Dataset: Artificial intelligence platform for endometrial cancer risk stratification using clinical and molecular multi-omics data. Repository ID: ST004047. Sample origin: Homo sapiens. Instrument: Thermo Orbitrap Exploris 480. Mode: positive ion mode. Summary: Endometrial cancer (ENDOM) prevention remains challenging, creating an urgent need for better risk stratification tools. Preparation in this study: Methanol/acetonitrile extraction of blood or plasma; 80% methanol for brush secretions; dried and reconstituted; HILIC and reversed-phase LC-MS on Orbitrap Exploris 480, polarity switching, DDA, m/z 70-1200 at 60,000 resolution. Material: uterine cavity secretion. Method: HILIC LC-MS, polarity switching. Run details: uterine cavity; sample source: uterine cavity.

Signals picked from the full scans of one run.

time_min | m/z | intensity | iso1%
9.24 | 779.428 | 2.6e6 | -
9.24 | 714.559 | 1.6e6 | -
9.24 | 779.792 | 1.5e6 | -
9.24 | 954.964 | 1.1e6 | -
9.24 | 781.427 | 9.2e5 | -
9.24 | 1077.207 | 8.8e5 | -
9.24 | 779.245 | 8.4e5 | -
9.24 | 952.188 | 6.3e5 | -
9.24 | 1076.832 | 6.2e5 | 89
9.24 | 857.971 | 5.7e5 | -
9.25 | 714.727 | 1.7e6 | -
9.25 | 1074.459 | 1.3e6 | -
9.25 | 1074.708 | 7.2e5 | -
9.25 | 716.475 | 7.1e5 | -
9.25 | 111.092 | 6.0e5 | -
9.25 | 1077.458 | 6.0e5 | -
9.29 | 162.113 | 6.3e6 | 7
9.29 | 132.077 | 3.5e6 | -
9.29 | 204.123 | 1.2e6 | -
9.29 | 258.111 | 7.8e5 | -
9.32 | 260.197 | 2.5e6 | 12
9.38 | 132.077 | 7.2e6 | -
9.38 | 268.105 | 2.9e6 | -
9.38 | 136.062 | 2.9e6 | -
9.38 | 258.111 | 2.8e6 | -
9.38 | 204.123 | 2.8e6 | -
9.38 | 130.050 | 1.6e6 | -
9.38 | 280.092 | 1.2e6 | -
9.38 | 156.077 | 1.1e6 | -
9.38 | 147.077 | 7.9e5 | -
9.38 | 90.055 | 6.8e5 | -
9.38 | 296.066 | 6.5e5 | -
9.38 | 110.071 | 6.0e5 | -
9.39 | 118.086 | 7.2e6 | 6
9.39 | 104.107 | 5.4e6 | -
9.39 | 311.270 | 4.9e6 | 24
9.41 | 70.065 | 9.1e5 | -
9.41 | 600.468 | 8.7e5 | 27
9.41 | 732.547 | 8.2e5 | 30
9.41 | 644.495 | 7.9e5 | 51
